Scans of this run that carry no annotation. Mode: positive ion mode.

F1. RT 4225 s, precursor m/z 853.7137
549.5820 82
571.5567 999
575.5868 44
577.6257 50
597.5721 411
599.5807 455
625.5910 277

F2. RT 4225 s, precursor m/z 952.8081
91.0533 268
93.0687 358
95.0843 897
96.0876 220
97.1000 263
105.0686 251
107.0840 327
109.0997 644
111.1152 233
117.0682 216
119.0839 331
121.0995 589
123.1153 277
131.0838 410
133.0993 240
135.1149 578
145.0992 244
147.1146 225
149.1304 265
201.1609 230
265.2488 374
266.2517 230
339.2836 222
603.5210 371
604.5289 665
605.5325 679
652.5282 847
653.5332 999

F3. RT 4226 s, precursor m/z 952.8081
314.3258 51
577.4990 42
601.7437 49
602.6165 57
603.5975 52
604.5769 274
605.7275 154
626.4929 47
630.3525 78
631.8031 55
651.8948 92
652.6458 351
653.6753 402
654.5574 97
655.6066 56
669.6893 52
671.8188 78
676.7419 44
679.7695 48
681.2310 54
696.6644 53
893.9100 61
935.2191 147
935.8969 999

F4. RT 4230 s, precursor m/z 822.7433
95.0843 220
96.0872 43
97.0999 75
109.0997 158
111.1148 49
121.0996 55
123.1152 118
135.1152 75
137.1306 83
211.2036 77
219.2073 44
239.2338 113
265.2481 93
266.2515 54
313.2667 50
522.4479 51
523.4650 315
524.4673 532
549.4789 451
550.4825 999
551.4947 157
552.4974 312
577.5101 243
578.5141 488

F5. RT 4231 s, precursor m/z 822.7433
522.4714 101
523.4634 328
524.5142 764
549.5748 476
550.5341 999
551.5836 308
552.5777 566
577.5798 276
578.5887 636
806.8680 293

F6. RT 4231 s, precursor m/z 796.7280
95.0843 102
97.1002 45
109.0998 101
123.1149 81
184.0710 383
211.2024 98
239.2330 115
254.1669 40
408.8967 48
495.4338 192
523.4642 999
531.8711 45
549.4490 49
551.4941 573
579.5253 108
608.8046 42

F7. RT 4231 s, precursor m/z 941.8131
279.1707 128
370.0737 216
481.1740 182
560.5258 93
590.5289 147
591.3755 325
613.5273 237
614.5874 328
658.3041 87
659.7062 999
661.5343 125
681.4947 139
685.6531 537
715.0356 131
728.7264 130
732.6797 255
795.8754 100
838.7103 156
854.0756 148
880.9642 135
881.7152 412
897.6510 271
905.5570 272
909.1423 147
911.6241 91
923.0033 110
924.0475 961
924.8425 169

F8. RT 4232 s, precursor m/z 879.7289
575.5703 93
577.5792 45
597.5358 999
598.5250 123
599.5332 464
600.5502 58
601.6432 40
623.5464 479
624.5507 64
625.5652 292

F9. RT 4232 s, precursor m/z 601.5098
93.0688 35
95.0845 171
97.1001 60
107.0843 38
109.0999 127
111.1156 31
119.0841 15
121.0997 92
123.1154 80
133.0996 24
135.1151 86
137.1308 41
147.1150 20
149.1306 60
151.1462 27
161.1305 27
163.1461 39
165.1617 17
175.1458 24
177.1615 17
245.2234 39
247.2389 39
263.2336 117
265.2493 110
319.2589 14
527.4748 20
545.4858 33
601.5110 999

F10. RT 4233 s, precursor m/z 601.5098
133.0983 62
135.0346 92
147.1255 52
149.1712 118
161.1129 52
163.1805 120
175.1461 81
177.1669 79
189.0571 76
245.1869 267
247.2372 157
249.1789 65
263.2172 535
265.2143 669
301.3200 106
319.2475 999
321.2647 213
335.2746 95
337.3148 210
339.2786 406
347.3282 61
419.4676 67
489.4751 68
491.5501 52
509.4956 197
527.4921 622
545.5257 788
583.6140 178

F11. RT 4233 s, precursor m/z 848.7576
95.0844 246
97.0999 92
109.0997 191
111.1158 47
121.0995 109
123.1151 145
135.1147 96
137.1306 85
149.1300 65
151.1468 41
237.2172 62
239.2332 157
263.2336 50
265.2484 143
313.2710 66
339.2833 43
547.4665 52
549.4796 785
551.4953 423
575.4945 999
577.5106 535
603.5263 203

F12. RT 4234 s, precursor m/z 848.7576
523.5745 44
547.5721 67
549.5188 792
551.5566 502
575.5555 999
577.5686 729
603.5987 218
831.7913 233

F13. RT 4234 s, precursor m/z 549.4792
93.0688 102
95.0845 768
97.1001 340
99.0793 44
107.0843 110
109.0999 522
111.0793 56
111.1155 149
121.0997 383
123.1154 306
125.0947 44
125.1310 37
135.1151 368
137.1307 188
139.1101 57
149.1305 155
151.1462 60
153.1254 32
163.1459 54
177.1613 31
211.2027 94
219.2076 132
237.2182 130
239.2337 106
247.2387 48
265.2494 84
313.2699 50
549.4803 999

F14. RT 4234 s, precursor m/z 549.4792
121.0787 72
123.0406 109
135.0797 150
137.0659 98
149.0807 85
151.1333 47
165.1247 48
211.1663 285
219.1715 262
221.2185 49
237.1999 551
239.1754 429
247.1966 106
265.2276 530
285.2143 143
293.2968 98
313.2412 999
321.3634 93
475.4730 107

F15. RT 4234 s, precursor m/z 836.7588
95.0843 329
97.1000 144
109.0997 250
111.1153 106
121.0993 64
123.1152 161
135.1149 73
137.1305 90
151.1456 41
239.2335 91
265.2485 159
537.4795 999
549.4792 324
563.4947 808
565.5089 111
577.5101 667
591.5249 231

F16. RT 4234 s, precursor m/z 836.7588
680.2053 786
778.8187 328
805.3752 999
818.4524 585

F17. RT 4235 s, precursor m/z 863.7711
95.0844 232
97.0999 113
109.0997 178
111.1155 118
135.1144 91
137.1310 69
163.1463 49
169.8797 54
197.0796 68
211.2346 58
247.2377 61
254.1709 60
265.2484 121
266.2516 72
311.2330 275
362.8322 46
414.1280 46
450.0151 47
563.4940 435
564.4980 999
575.4960 71
576.5046 92
591.5300 50
592.5276 142
603.5229 114
604.5322 349
652.0756 47
751.2746 51

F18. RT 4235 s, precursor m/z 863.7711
293.2788 53
311.3569 278
523.6096 54
535.6427 614
537.6039 65
551.5869 135
563.5944 452
564.6843 999
565.7675 42
575.7026 67
576.5782 108
578.6338 66
590.7759 50
591.7050 55
592.6570 209
603.6678 132
604.6964 274
607.6438 47
609.6713 242
621.4530 145
623.6320 87
635.7291 61
845.9136 161
846.7972 204

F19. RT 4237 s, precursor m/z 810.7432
509.5074 85
523.5218 323
537.5315 999
551.5572 516
565.5510 332

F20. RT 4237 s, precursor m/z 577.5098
93.0688 100
95.0844 840
96.0877 54
97.1000 351
107.0842 101
109.0999 577
110.1031 36
111.1155 153
121.0996 322
123.1153 294
125.1308 45
135.1151 326
137.1307 137
139.1100 39
149.1305 162
151.1461 91
163.1460 70
165.1616 66
239.2336 156
247.2387 108
265.2491 219
577.5103 999

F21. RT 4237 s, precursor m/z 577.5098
123.0262 56
135.0460 94
137.0743 70
149.0602 91
151.0852 72
163.1833 68
165.1147 71
221.1753 53
237.2040 128
238.2010 58
239.2007 495
240.2086 45
246.2029 45
247.2098 246
263.2039 75
264.2130 73
265.2376 999
266.2255 91
313.2938 309
314.2558 81
319.2791 138
320.2751 198
321.2619 238
339.2934 73
340.2478 102
341.3921 51
502.5388 78
503.5551 133

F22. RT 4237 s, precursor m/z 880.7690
575.5945 53
576.5274 48
577.6776 80
578.6581 92
596.5402 43
597.5314 417
598.5658 999
599.5253 874
600.5353 677
601.5594 421
602.6517 43
603.5688 48
623.6299 191
624.5581 671
625.5642 684
626.6293 248
627.6612 180

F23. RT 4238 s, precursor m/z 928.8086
601.6071 59
602.6321 111
603.6292 132
604.6270 106
605.6174 98
627.7035 90
628.6351 235
629.6263 303
630.6540 102
631.6328 113
893.8767 78
910.8638 215
911.8860 999

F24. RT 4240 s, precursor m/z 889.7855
95.0843 311
97.0996 161
107.0838 63
109.0999 223
111.1155 86
121.0991 124
123.1151 104
135.1149 176
149.1312 65
184.0701 199
247.2373 84
251.2354 56
265.2491 230
266.2527 59
311.2326 131
404.9057 55
566.5132 52
575.4857 67
576.4926 86
589.5104 486
590.5140 999
591.5048 58
592.5262 184
601.5012 115
602.5190 181
603.5245 183
604.5303 407
618.5464 108

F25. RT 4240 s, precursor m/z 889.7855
311.1447 171
313.2224 291
537.7096 537
549.8832 184
551.5533 500
561.6575 554
563.5710 208
565.6719 202
573.5815 264
575.5686 175
576.5839 143
577.6947 607
579.3502 108
589.6703 504
590.5829 999
591.6310 101
592.5402 172
602.6342 226
603.6893 178
604.8760 437
607.5773 160
615.8800 135
618.6038 122
635.6191 338
647.6772 277
802.2148 121
871.6467 295
872.7694 568

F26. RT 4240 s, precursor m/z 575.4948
93.0687 164
95.0844 885
97.1000 283
99.0792 52
107.0842 152
109.0998 601
111.0791 60
111.1155 100
119.0841 54
121.0996 365
123.1152 389
133.0995 91
135.1150 329
137.1306 194
147.1147 78
149.1304 188
151.1459 87
161.1303 98
163.1459 114
175.1455 72
219.2075 62
237.2183 70
239.2335 119
245.2230 80
263.2333 236
265.2491 80
313.2693 59
575.4954 999

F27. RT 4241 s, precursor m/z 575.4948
121.1484 48
123.1518 53
135.0505 150
149.1530 145
161.1903 57
163.1521 93
175.1694 105
177.1471 69
189.1161 65
219.2637 120
221.2661 57
237.2085 297
239.1734 254
245.2173 200
249.0957 47
263.2098 569
265.2318 434
293.2613 49
301.2802 61
311.2366 112
313.2463 554
319.3417 999
321.2971 88
335.3380 58
339.3509 585
483.5620 53
501.5099 253
519.4982 44

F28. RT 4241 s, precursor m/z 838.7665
95.0844 478
96.0876 150
97.1001 215
109.0998 377
111.1155 129
123.1152 189
135.1146 113
137.1307 97
184.0715 95
239.2320 108
524.4691 122
525.4678 110
537.4794 193
538.4828 604
539.4859 611
550.4852 172
551.4866 218
552.4996 149
553.5019 194
563.4929 170
564.4990 790
565.5013 999
567.5184 97
577.5073 88
578.5146 439
579.5168 499
592.5273 157
593.5313 284

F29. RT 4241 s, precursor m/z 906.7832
93.0687 64
95.0844 192
97.1000 77
107.0843 51
109.0998 126
121.0995 105
123.1154 75
124.9982 53
135.1148 90
149.1302 45
184.0706 999
265.2488 65
601.5101 150
602.5140 146
603.5257 79
604.5307 93
623.4916 108
624.4956 92
626.5107 43

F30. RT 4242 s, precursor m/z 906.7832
597.5662 25
598.6833 16
599.6106 56
600.5919 35
601.5977 23
602.5706 18
621.6891 18
622.6080 12
623.6034 309
624.5623 221
625.5911 160
626.5809 96
627.6139 12
649.6318 50
650.5782 37
651.6555 15
906.7788 999

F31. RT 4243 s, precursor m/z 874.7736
549.5377 78
551.5591 200
573.5687 146
575.5677 957
577.5753 968
579.6014 56
601.5693 986
603.5908 300
629.6315 56
839.8485 177
857.8309 999

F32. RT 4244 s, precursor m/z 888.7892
95.0843 178
97.1000 96
109.0998 122
111.1153 54
121.0995 111
123.1152 62
135.1149 110
149.1303 71
184.0706 49
247.2384 52
251.2336 72
265.2489 180
339.2847 51
575.4951 80
589.5100 999
591.5245 85
601.5113 68
603.5256 427
617.5410 87

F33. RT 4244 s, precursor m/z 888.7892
239.0519 114
344.2964 47
392.4612 118
427.4936 94
463.5668 52
479.5133 80
506.6625 108
536.2053 122
537.7839 114
555.4983 52
563.2112 70
587.4680 63
589.7479 999
590.3976 47
591.7964 48
600.5858 55
602.5248 121
603.7233 535
605.8613 73
617.5876 47
629.5365 168
630.4447 80
651.6324 110
701.5433 209
711.5161 110
852.9390 52
871.9567 522
876.9932 55

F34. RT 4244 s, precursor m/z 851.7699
95.0843 388
96.0874 110
97.0999 120
109.0997 236
110.1028 104
111.1152 90
121.0994 111
123.1151 138
135.1147 125
137.1323 69
184.0705 673
239.2351 109
314.2736 103
399.9923 156
549.4742 98
550.4793 227
551.4886 394
552.4953 621
553.5010 311
554.5062 230
574.8441 73
576.4965 253
577.5050 703
578.5090 999
579.5134 172
580.5222 216
606.5382 79
675.9406 87

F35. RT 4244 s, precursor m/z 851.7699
293.3101 414
314.3818 276
424.4743 495
485.3171 242
521.5790 377
523.6226 153
544.5958 466
550.4932 249
552.5745 751
553.6088 547
569.5940 538
578.8416 789
595.7053 647
597.4928 258
611.7733 379
623.5756 401
639.5994 999
668.6689 525
791.7501 329
792.6143 691
793.4305 597
795.8038 903
809.0222 171
810.1600 226
833.8832 181
834.7887 262
841.3560 289
849.2073 500

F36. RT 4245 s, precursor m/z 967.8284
289.2674 83
347.1401 106
563.7561 95
575.4803 133
577.6731 118
589.7626 249
605.6781 106
635.4718 151
659.5490 85
684.2675 135
685.7055 134
687.3787 95
699.6177 130
725.7949 169
741.0172 120
867.8223 104
870.9735 98
908.0205 390
909.1118 139
911.0110 102
911.9475 198
924.0078 134
930.8087 93
935.9207 126
938.1102 234
949.2245 883
950.1224 999
951.0525 387

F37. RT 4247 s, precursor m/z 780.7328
340.3963 292
382.2065 226
389.2728 150
419.2957 389
439.3516 204
457.3536 150
498.2728 588
500.7349 162
526.6547 161
592.5622 292
601.0162 274
634.9915 428
654.6853 209
657.0233 579
681.0944 320
720.8457 999
721.6302 594
722.7310 194
744.6682 248
751.7250 690
757.0133 503
757.9379 311
762.6068 445
767.9500 413
773.0520 149

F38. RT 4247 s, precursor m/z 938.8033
91.0531 472
93.0687 367
95.0844 969
97.1000 362
105.0685 424
107.0841 377
109.0998 667
117.0684 290
119.0840 488
121.0996 696
123.1152 323
131.0838 447
133.0993 467
135.1149 542
145.0990 344
149.1302 267
159.1145 255
171.1144 251
184.0707 350
201.1604 283
203.1764 639
265.2488 244
339.2845 482
353.3003 365
591.5256 765
617.5420 999
625.5094 322
639.5253 486

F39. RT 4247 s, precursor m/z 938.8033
390.2595 444
609.5223 965
611.7025 533
612.3840 284
631.6315 712
632.8735 449
633.6985 999
634.6400 902
636.3914 466
640.5231 482
654.6080 687
655.7549 653
657.6293 481
683.8792 435
684.7740 322
850.8970 376
880.0459 461
906.6952 419
919.9401 472
921.4744 438
925.6178 313

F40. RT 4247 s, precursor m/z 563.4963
93.0688 100
95.0844 855
97.1000 420
99.0792 34
107.0843 94
109.0998 577
111.1155 195
121.0996 340
123.1153 282
125.1309 53
135.1150 335
137.1306 158
139.1099 39
149.1305 165
151.1461 111
153.1252 35
163.1460 57
165.1615 41
225.2179 60
233.2233 84
239.2335 95
247.2387 38
251.2336 140
265.2490 79
563.4948 999

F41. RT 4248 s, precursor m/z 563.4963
121.0437 49
123.1330 92
135.0492 209
137.1204 104
149.0962 155
151.1333 121
163.1409 100
165.1310 100
177.2141 67
207.0915 64
211.2035 64
221.2549 65
225.1810 327
233.2719 309
237.1270 108
239.1772 696
247.2899 189
251.2195 999
265.2352 703
297.3483 49
299.2075 111
303.3133 55
307.2592 277
313.2879 395
321.2946 170
327.3067 63
335.3857 54
489.5419 168

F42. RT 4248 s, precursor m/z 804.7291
184.0967 999
185.0872 84
309.1782 44
504.6517 47
505.4706 70
510.5602 61
518.4227 54
591.7528 41
682.6122 40
724.4412 40
745.5707 53
786.7078 110

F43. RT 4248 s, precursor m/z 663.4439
383.1360 100
439.1973 472
495.2594 999
551.3206 156

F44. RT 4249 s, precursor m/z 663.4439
190.1976 103
323.2542 98
351.3867 102
396.3662 86
536.6006 50
551.4793 157
588.6987 43
591.5977 100
607.4440 999
608.2998 76
620.0227 50
627.3898 74
645.5983 94

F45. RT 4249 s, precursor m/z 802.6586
184.0067 999
490.5277 68
518.7384 49
546.4535 50
573.5847 48
574.7418 45
784.9523 142

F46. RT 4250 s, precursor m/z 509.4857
92.0348 48
95.0843 382
97.0997 328
99.1153 128
109.0996 295
111.1154 247
117.0530 51
123.1153 179
137.1301 105
181.8718 58
193.1927 69
211.2018 343
229.2124 130
269.2436 200
352.6615 45
450.9724 200
509.4878 999

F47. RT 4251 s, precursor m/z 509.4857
111.1107 47
113.1006 68
123.1030 66
127.0938 97
137.1395 69
141.1696 207
155.1648 181
211.1272 157
253.1971 44
263.2548 275
269.2530 257
281.2410 999
450.7956 41
453.2568 45
491.2091 90

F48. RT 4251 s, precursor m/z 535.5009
95.0843 358
97.0999 999
109.0997 287
111.1153 554
121.0993 138
123.1151 162
125.1310 107
135.1152 142
137.1306 79
149.1304 75
211.2026 66
237.2184 77
269.2421 53

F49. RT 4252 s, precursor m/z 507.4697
95.0844 248
97.1000 840
109.0998 190
111.1154 489
121.0994 62
123.1150 84
125.1308 158
135.1147 76
137.1301 54
165.1614 35
183.1720 77
241.2129 46
265.2482 55
307.2945 61
507.4700 999

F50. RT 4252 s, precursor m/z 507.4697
111.0775 81
121.0312 176
123.1384 127
125.1323 78
135.1402 233
137.1381 159
149.1754 150
151.1758 154
163.1647 128
165.2038 50
169.2208 117
177.1279 125
179.2293 67
183.1611 79
191.1973 64
193.1368 74
205.1827 152
207.2159 94
209.2176 58
219.1813 111
225.1316 331
237.2058 47
241.2379 71
247.2832 59
279.3330 78
289.2988 486
307.3545 999
323.3176 92

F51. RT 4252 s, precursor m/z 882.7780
93.0688 46
95.0843 170
97.0999 57
105.0685 42
109.0997 113
119.0842 50
121.0996 79
123.1153 61
124.9981 52
133.0993 54
135.1149 57
184.0706 999
185.0743 106
203.1761 51
289.2488 63
313.2692 54
315.2639 156
553.4903 51
627.5277 43

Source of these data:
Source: Homo sapiens
Acquired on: LTQ Orbitrap Velos
Preparation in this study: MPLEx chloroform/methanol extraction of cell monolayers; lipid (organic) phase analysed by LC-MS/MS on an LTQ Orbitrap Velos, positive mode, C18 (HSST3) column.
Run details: treatment: pandemic H1N1 influenza virus (Cal04); material: cultured lung cells, lipid extract; method: lipidomics LC-MS/MS, positive mode, C18 column, LTQ Orbitrap Velos; strain: Calu-3; extract: MPLEx chloroform/methanol, organic phase (lipids); time: 48 h
Study: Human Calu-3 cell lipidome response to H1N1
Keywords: omics, lipidomics, H7N9
